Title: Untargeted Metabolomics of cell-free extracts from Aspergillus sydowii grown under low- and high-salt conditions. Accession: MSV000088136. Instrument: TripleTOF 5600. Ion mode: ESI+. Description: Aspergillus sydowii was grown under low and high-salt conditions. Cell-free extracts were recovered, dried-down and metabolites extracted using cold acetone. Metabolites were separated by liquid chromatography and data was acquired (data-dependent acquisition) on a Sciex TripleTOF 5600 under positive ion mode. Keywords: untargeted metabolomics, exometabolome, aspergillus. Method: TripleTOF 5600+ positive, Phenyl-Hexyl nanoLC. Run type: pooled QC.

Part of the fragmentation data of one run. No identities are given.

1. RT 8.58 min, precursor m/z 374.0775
73.049:5
267.001:2
267.998:11
268.997:18
269.998:33
284.051:4
342.029:3
356.067:4
357.069:4
358.070:100

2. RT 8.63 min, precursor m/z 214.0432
84.961:24
127.025:5
137.963:8
141.000:54
155.084:8
158.027:97
165.899:7
168.047:7
168.125:8
172.111:5
172.990:10
173.011:100
178.106:6
186.126:8
191.022:8
196.038:5
196.097:9
197.126:12

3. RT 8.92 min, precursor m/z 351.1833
86.063:10
86.097:8
143.116:26
159.079:7
171.112:37
175.024:7
189.088:9
218.868:13
257.123:7
266.130:100
284.123:17
287.154:8
287.171:9
305.114:10
315.057:9
315.179:13
333.101:13
333.181:14

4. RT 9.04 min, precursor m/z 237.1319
57.073:38
121.007:58
123.005:27
125.061:40
145.009:25
146.060:22
149.041:78
165.898:36
173.014:31
181.120:26
191.020:17
191.049:32
193.193:17
195.099:40
195.930:100
218.965:17
219.209:24
221.085:21

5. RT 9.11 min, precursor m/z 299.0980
130.941:4
136.066:4
186.993:5
187.002:9
194.971:4
201.126:3
209.044:6
211.004:7
243.059:4
253.015:7
253.039:5
257.250:15
267.017:9
281.049:14
281.064:14
282.053:7
283.049:100
299.100:38

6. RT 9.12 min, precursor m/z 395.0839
129.067:12
136.931:19
209.061:14
259.108:11
260.988:11
286.142:22
291.053:22
304.805:11
307.036:100
307.177:11
310.146:29
325.040:18
331.026:9
331.163:61
337.042:9
349.042:21
349.840:9
366.675:9

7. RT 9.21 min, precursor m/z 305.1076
129.006:4
171.120:6
175.102:4
189.024:8
189.128:37
217.160:9
219.073:4
231.035:7
241.109:5
246.133:5
246.899:6
259.034:4
259.114:7
259.243:8
268.894:4
268.907:6
277.061:4
305.110:100

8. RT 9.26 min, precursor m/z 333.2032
136.067:8
157.030:7
171.113:31
188.128:92
231.165:16
241.082:7
245.082:29
251.181:12
259.089:8
287.033:9
287.122:11
291.132:5
297.169:6
297.186:12
315.103:11
315.188:17
315.203:14
333.203:100

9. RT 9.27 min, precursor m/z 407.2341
70.068:2
72.085:4
126.093:3
127.050:5
145.050:6
163.058:3
171.113:100
173.056:4
226.120:4
244.092:2
244.127:7
244.158:2
279.130:3
279.140:6
301.186:3
321.186:2
361.055:5
407.236:3

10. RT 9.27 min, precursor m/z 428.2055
70.067:11
141.070:19
159.076:61
187.071:63
212.096:17
227.096:14
244.104:19
255.159:14
272.169:37
273.127:18
278.153:65
286.141:11
312.174:15
329.195:100
355.168:11
364.165:12
419.200:48
428.210:33

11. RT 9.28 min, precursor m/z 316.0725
198.982:13
210.018:12
213.967:63
225.033:13
227.047:12
229.025:11
240.989:12
243.040:27
270.048:23
270.064:20
270.077:10
270.095:14
271.041:100
272.047:10
275.021:11
275.036:17
298.141:9
316.076:67

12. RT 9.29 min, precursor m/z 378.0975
155.954:35
169.965:31
177.992:63
185.958:87
201.990:54
211.983:36
215.968:36
224.010:42
226.028:88
230.024:41
239.976:33
242.016:54
245.040:30
256.000:100
304.023:70
332.049:81
332.070:37
337.067:65

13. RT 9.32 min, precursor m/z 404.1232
157.097:12
204.104:11
213.969:35
233.982:11
244.132:14
270.035:17
270.068:39
271.037:73
281.064:12
316.072:100
344.198:26
344.217:41
357.974:17
358.072:11
358.089:14
358.125:25
386.141:9
386.185:37

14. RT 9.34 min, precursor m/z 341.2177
171.112:100
224.969:3
229.045:3
253.013:2
253.027:4
261.129:2
261.140:3
281.093:2
285.285:2
295.038:6
300.051:2

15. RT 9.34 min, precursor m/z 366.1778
120.070:15
120.084:5
145.066:38
223.110:100
259.103:7
259.953:22
268.118:55
276.931:15
278.119:7
289.165:23
304.191:23
308.039:31
320.002:12
348.006:25
348.027:8

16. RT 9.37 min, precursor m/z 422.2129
171.078:41
187.071:12
188.104:37
268.127:7
268.138:15
270.004:15
284.047:31
288.124:23
288.142:15
288.163:100
315.170:8
325.142:16
329.179:30
329.189:35
330.007:16
330.034:8
346.045:25
376.042:53

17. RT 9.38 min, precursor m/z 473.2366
101.073:34
129.066:100
155.080:59
171.077:28
171.103:32
187.077:46
187.114:35
245.105:55
245.122:67
257.134:44
259.128:29
260.136:34
276.118:83
342.208:67
356.186:60
363.167:32
388.680:36
436.705:51

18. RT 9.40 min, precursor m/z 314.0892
97.027:13
136.061:74
152.055:8
164.060:7
179.031:11
211.966:8
215.965:6
225.019:22
225.992:5
227.040:9
254.871:6
256.070:7
268.030:11
269.036:10
273.037:32
286.137:6
296.083:23
314.091:100

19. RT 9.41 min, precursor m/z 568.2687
70.066:3
127.085:9
155.084:10
244.134:11
250.119:9
268.124:10
325.141:4
339.160:5
414.182:11
414.207:29
414.225:4
422.195:8
493.234:18
493.259:8
511.252:4
511.267:12
550.240:4
568.267:100

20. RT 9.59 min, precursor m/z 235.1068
123.044:8
143.004:6
159.978:10
160.956:8
161.131:6
175.150:20
176.975:6
177.167:12
179.109:20
188.988:21
189.018:7
189.987:32
191.180:13
193.932:10
207.109:18
217.101:11
217.197:100
235.109:66

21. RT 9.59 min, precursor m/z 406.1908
70.066:36
130.099:19
187.111:100
189.093:15
215.962:8
223.059:24
244.128:63
351.139:20
355.186:31
360.097:21
360.161:72
383.179:11

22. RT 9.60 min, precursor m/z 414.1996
70.068:26
116.069:39
155.082:25
173.091:51
187.105:24
187.113:14
244.133:100
244.161:29
244.174:24
248.064:26
297.160:26
310.098:18
322.002:15
322.023:18
339.218:19
368.222:16
396.127:20
396.200:36

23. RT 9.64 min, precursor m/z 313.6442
70.069:32
97.031:16
136.062:100
199.006:44
225.016:62
254.867:40
256.123:22
268.055:15
268.143:19
272.031:15
272.877:15
273.029:15
273.042:48
296.078:16
296.092:36
297.154:28
302.132:16
311.166:16

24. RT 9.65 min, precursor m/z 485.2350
173.094:16
226.119:18
242.114:39
268.119:9
285.150:16
285.165:14
295.141:17
313.148:51
324.171:13
325.163:10
341.179:33
341.196:14
342.184:11
352.163:70
357.178:12
370.170:100
398.218:8
467.228:15

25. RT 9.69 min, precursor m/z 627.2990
155.079:26
189.085:12
285.158:12
286.139:100
339.158:11
343.160:44
382.193:11
453.216:11
454.198:13
471.220:24
473.199:19
486.723:26
487.225:13
556.280:13
570.265:14
584.944:73
602.284:24
610.267:12

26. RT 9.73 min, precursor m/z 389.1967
70.067:8
149.045:10
207.031:18
214.134:7
223.065:40
255.064:31
267.005:16
267.997:26
272.125:9
281.048:24
281.065:15
297.072:7
299.073:9
355.069:7
356.066:100
364.167:8
372.109:24
382.223:14

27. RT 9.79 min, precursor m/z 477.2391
129.104:11
145.095:6
155.074:8
289.108:7
293.086:6
295.113:6
301.115:12
307.115:10
399.187:7
431.183:9
440.219:8
441.183:12
441.800:100
459.170:8
459.225:8
468.247:9
473.936:6
477.237:25

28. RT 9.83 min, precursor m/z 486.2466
129.105:71
171.075:68
187.075:53
189.089:60
204.137:43
213.970:49
242.120:55
243.119:65
338.067:37
353.164:44
370.211:39
394.139:100
445.225:74
445.256:64
446.244:57
446.267:43
468.172:76
468.245:80

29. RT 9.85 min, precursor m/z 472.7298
70.069:12
101.072:11
129.064:13
129.105:13
171.107:16
189.088:100
190.089:22
191.091:14
199.067:13
244.098:18
283.177:23
344.150:22
371.155:31
372.145:22
373.143:10
411.174:12
427.163:12
437.225:11

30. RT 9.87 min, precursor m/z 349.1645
70.067:39
127.087:29
130.055:13
148.062:25
155.083:48
171.076:18
189.086:93
205.076:33
226.116:35
228.130:27
255.118:22
268.128:100
283.130:19
286.150:18
297.164:16
325.138:43
325.153:54
326.162:25

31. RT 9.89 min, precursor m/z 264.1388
71.070:5
102.949:6
130.161:7
139.038:14
140.043:5
158.978:11
159.947:9
159.976:4
175.970:3
183.096:7
188.015:14
206.025:11
218.010:7
219.182:4
223.071:3
228.159:3
246.125:3
264.137:100

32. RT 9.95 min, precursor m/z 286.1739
72.084:14
86.099:18
116.068:25
127.086:54
155.075:20
155.090:16
173.091:91
175.112:13
185.902:51
198.127:37
211.115:100
212.918:19
240.090:76
240.959:47
241.960:66
256.102:21
258.095:21
268.121:40

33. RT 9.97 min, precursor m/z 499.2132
157.097:20
185.092:12
266.117:28
309.150:12
313.149:17
325.153:43
327.161:13
331.160:48
335.135:62
347.133:15
353.148:65
364.159:33
366.172:16
371.197:27
384.191:29
392.157:100
410.166:36
481.220:49

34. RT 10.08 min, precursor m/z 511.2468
173.092:6
226.118:7
268.127:11
286.129:5
299.132:6
311.173:10
339.157:10
339.179:9
341.179:6
341.204:4
351.166:6
368.198:6
383.195:47
396.184:34
398.205:4
453.221:4
493.249:8
511.252:100

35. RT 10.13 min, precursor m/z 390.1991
175.121:13
207.029:14
224.069:11
226.116:11
268.994:22
282.051:48
295.138:10
298.005:13
298.072:11
300.024:18
329.194:74
331.120:12
340.157:23
341.160:11
344.010:18
355.067:11
357.069:100
373.099:22

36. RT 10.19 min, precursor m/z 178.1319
61.030:35
62.035:14
88.024:2
89.061:82
90.064:73
116.963:3
131.946:2
131.987:5
132.031:2
132.051:4
136.931:2
137.054:2
150.027:2
150.043:3
160.074:2
178.134:100

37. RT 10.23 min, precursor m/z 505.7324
70.066:20
155.084:24
187.117:12
189.085:17
226.128:11
242.112:9
244.130:100
245.132:21
260.119:12
268.131:11
301.139:8
312.040:12
339.172:22
401.971:11
436.216:10
454.201:16
455.159:12
467.241:37

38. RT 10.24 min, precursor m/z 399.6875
70.068:56
130.050:26
148.063:72
155.081:38
169.094:25
170.041:39
187.071:32
189.087:94
205.082:100
226.122:28
242.117:26
245.114:42
268.127:36
339.168:29
368.197:32
369.179:32
370.163:24
373.166:44

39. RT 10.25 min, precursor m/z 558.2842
136.067:4
146.093:3
189.089:33
197.129:8
197.146:3
200.105:5
229.131:7
257.127:32
268.167:15
271.164:3
298.106:5
299.172:17
302.170:6
324.206:3
325.190:23
342.213:100
352.198:9
370.210:77

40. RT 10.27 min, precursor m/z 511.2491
171.075:4
173.089:4
226.116:4
244.132:7
244.158:4
268.126:4
311.176:8
339.164:13
339.187:4
341.187:14
396.187:25
398.206:5
414.189:4
414.212:5
414.229:9
414.256:3
493.244:8
511.255:100

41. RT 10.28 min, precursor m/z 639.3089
171.076:2
226.112:3
268.129:3
299.131:3
311.168:4
339.166:16
341.183:17
368.191:6
396.189:23
398.209:3
439.229:6
467.229:10
496.266:4
511.251:100
511.293:11
524.243:12
620.229:2
621.276:5

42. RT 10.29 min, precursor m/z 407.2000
70.067:14
159.080:33
187.070:20
187.109:32
226.118:24
247.125:17
269.134:20
270.125:22
313.010:19
323.196:50
329.653:21
371.158:14
371.220:19
384.184:17
389.165:17
389.212:16
389.252:14
407.203:100

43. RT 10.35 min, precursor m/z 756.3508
187.109:4
244.128:6
327.145:4
327.172:5
384.185:8
410.202:4
412.220:33
424.183:4
469.240:29
495.223:21
508.217:6
513.220:11
513.244:10
542.238:4
552.242:42
570.261:72
738.346:19
756.353:100

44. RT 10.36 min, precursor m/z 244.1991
57.073:3
85.067:3
102.093:14
103.095:5
123.116:11
124.120:6
145.052:4
162.075:3
165.112:4
173.126:3
174.125:8
193.138:16
194.142:100
198.038:3
202.107:28
203.109:23
204.113:12
216.156:18

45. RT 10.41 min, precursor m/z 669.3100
155.084:7
288.119:67
297.195:6
337.177:5
345.141:56
354.219:28
382.210:25
383.189:6
438.196:6
479.255:6
495.205:5
495.226:6
513.231:100
570.254:28
594.281:15
651.271:5
651.318:18
651.361:5

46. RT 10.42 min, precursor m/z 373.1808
73.048:5
266.999:13
267.999:7
268.996:48
270.977:2
283.050:3
292.155:2
341.037:2
355.072:4
357.069:100
373.181:8

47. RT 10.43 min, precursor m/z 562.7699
260.123:71
329.142:31
329.160:51
330.162:44
331.156:53
348.166:33
357.176:100
358.180:53
384.179:36
432.703:45
433.204:73
471.229:26
499.233:37
500.230:63
518.241:40
527.234:24
553.754:28
562.767:87

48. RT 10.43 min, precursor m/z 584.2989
143.113:4
155.083:7
171.075:7
171.120:3
189.086:9
226.118:5
271.175:3
283.144:4
286.137:100
300.127:4
325.121:3
325.183:3
343.163:23
368.232:12
396.228:8
414.167:72
566.257:2
566.302:4

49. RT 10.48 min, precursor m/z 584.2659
155.081:3
171.074:6
189.088:8
242.111:5
244.127:3
283.143:3
286.142:66
299.156:5
301.113:5
339.179:4
343.159:15
368.228:10
384.222:4
396.223:3
412.224:3
414.159:100
507.160:3
547.216:5

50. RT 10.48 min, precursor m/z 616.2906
171.076:8
188.098:4
256.167:11
284.161:27
312.151:4
327.203:4
355.199:5
357.136:4
373.210:100
396.151:9
399.202:3
414.163:12
444.251:3
481.236:5
499.252:12
527.242:32
598.277:7
616.297:17

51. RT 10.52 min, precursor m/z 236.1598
123.046:28
131.984:26
145.966:36
159.980:30
162.139:15
163.095:22
166.098:16
170.117:38
177.991:34
180.112:21
180.127:14
186.113:90
190.002:15
192.188:16
202.106:56
208.119:76
218.082:39
218.198:100

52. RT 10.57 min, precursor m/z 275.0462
140.967:13
146.966:13
158.975:43
160.991:34
175.981:25
187.002:22
188.012:56
188.985:72
190.039:13
200.979:14
219.000:16
229.010:38
229.022:21
229.090:19
234.018:100
234.041:27
257.054:16
257.141:16

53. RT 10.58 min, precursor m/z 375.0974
73.049:4
136.076:5
193.095:10
214.996:5
268.988:6
269.002:14
269.992:8
271.002:31
283.039:5
286.097:6
286.110:4
287.994:4
290.150:5
329.144:4
343.039:4
357.064:22
357.096:4
359.067:100

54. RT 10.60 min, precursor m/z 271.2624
97.069:3
117.090:3
153.003:6
160.953:4
181.034:11
182.983:4
183.048:43
183.177:3
188.988:10
201.020:4
224.997:7
225.093:6
229.092:48
229.213:34
230.029:4
235.095:6
253.153:11
271.263:100

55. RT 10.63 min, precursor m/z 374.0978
73.047:4
74.049:3
75.045:2
120.078:3
202.109:3
226.915:4
266.055:9
266.993:4
267.992:7
268.004:7
268.998:18
269.996:31
286.002:4
312.066:6
356.044:3
356.069:9
356.146:7
358.069:100

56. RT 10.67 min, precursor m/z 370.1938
70.068:59
127.088:39
129.102:100
157.100:30
162.055:39
190.053:38
208.059:32
208.070:39
249.147:47
270.145:30
306.149:63
328.179:30
329.192:65
330.201:84
334.181:30
345.166:34
352.159:67
356.693:42

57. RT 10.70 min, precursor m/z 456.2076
70.067:3
86.101:2
155.085:5
171.076:10
173.091:8
189.088:12
211.098:2
268.125:10
268.140:2
270.147:29
284.116:4
286.142:84
323.089:2
343.150:6
343.168:3
353.230:2
381.183:3
456.212:100

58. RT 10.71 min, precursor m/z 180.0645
77.040:1
90.063:1
94.065:9
121.066:33
134.064:1
135.080:2
136.078:10
138.045:1
138.053:3
138.092:13
139.148:1
145.102:1
161.953:1
162.053:8
163.088:1
165.096:1
180.065:100

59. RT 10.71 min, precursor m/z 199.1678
69.072:33
71.048:8
110.865:4
111.040:7
111.117:100
123.001:6
153.063:11
153.074:9
157.059:2
157.974:4
171.120:4
199.166:51

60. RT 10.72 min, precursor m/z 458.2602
86.063:2
86.098:8
173.090:2
189.087:100
246.109:6
246.120:3
262.127:6
270.182:6
302.163:9
302.180:11
324.037:3
359.185:3

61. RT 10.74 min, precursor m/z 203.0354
115.116:4
127.039:100
129.005:8
129.070:5
131.950:4
139.074:5
143.968:4
145.128:8
147.081:5
157.036:40
157.070:5
158.120:7
161.094:4
167.070:17
185.036:4
185.084:5
185.107:4
203.038:38

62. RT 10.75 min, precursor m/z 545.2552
171.078:12
189.122:3
244.090:2
260.116:3
302.171:100
373.220:3
414.162:4
527.245:7
545.255:13

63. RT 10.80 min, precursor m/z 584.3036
171.071:3
244.128:21
301.149:5
311.168:6
311.181:2
339.164:12
396.217:3
414.198:100
509.266:4

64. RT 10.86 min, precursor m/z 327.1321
98.984:3
174.995:4
185.125:2
195.056:3
201.103:33
212.143:2
226.001:3
235.068:3
239.161:2
242.066:3
269.080:6
281.082:9
286.059:12
287.093:2
299.117:2
307.134:12
309.068:3
327.135:100

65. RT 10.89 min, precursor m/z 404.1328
136.062:100
205.080:4
213.019:11
268.082:2
269.081:7
288.085:2
304.133:4
353.123:3
353.139:20
386.141:5
386.195:2
386.219:2
404.135:42

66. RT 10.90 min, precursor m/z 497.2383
127.085:5
155.080:23
169.139:12
215.139:100
261.117:23
272.160:62
380.171:28
469.262:31
479.230:21
479.252:21

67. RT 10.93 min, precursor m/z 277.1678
146.964:2
147.042:5
147.061:3
157.107:3
160.951:2
173.012:2
188.985:8
217.136:4
218.119:4
219.110:11
221.118:2
231.060:3
235.168:1
241.152:2
259.113:2
260.136:7
260.155:6
277.168:100

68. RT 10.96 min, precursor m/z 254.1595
85.029:4
127.038:7
145.050:30
162.080:3
163.060:100
175.091:2
180.084:6
237.135:4
254.156:18

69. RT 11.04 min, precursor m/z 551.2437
165.102:15
171.079:6
266.113:23
268.129:8
286.142:56
291.076:8
315.042:6
325.112:8
333.158:46
375.064:6
379.160:55
383.195:100
387.059:11
408.188:65
436.185:92
455.217:7
533.227:15
533.247:17

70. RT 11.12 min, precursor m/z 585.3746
171.075:1
184.168:2
202.107:7
229.157:11
268.134:1
284.181:1
286.177:2
302.199:3
353.216:2
399.222:42
445.259:1
467.348:1
485.283:5
485.354:3
585.374:100

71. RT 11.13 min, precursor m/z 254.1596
85.028:9
127.042:9
145.050:34
163.061:100
180.083:5
208.109:3
254.162:20

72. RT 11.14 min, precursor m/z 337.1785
86.097:8
143.118:16
145.064:9
186.969:13
198.969:8
216.975:14
227.137:7
242.150:14
243.124:10
249.120:100
262.982:13
270.153:7
291.061:11
291.104:7
295.141:7
296.059:6
296.118:6
319.176:8

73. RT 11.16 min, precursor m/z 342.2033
100.113:5
142.159:100
296.116:16
324.056:3
324.150:3

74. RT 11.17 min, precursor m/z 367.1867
133.088:6
173.086:9
174.112:91
223.984:11
225.999:16
227.143:14
270.026:6
282.078:10
282.090:7
285.045:6
285.058:7
296.044:5
307.162:13
321.082:14
321.124:19
326.071:100
331.160:11
349.163:13
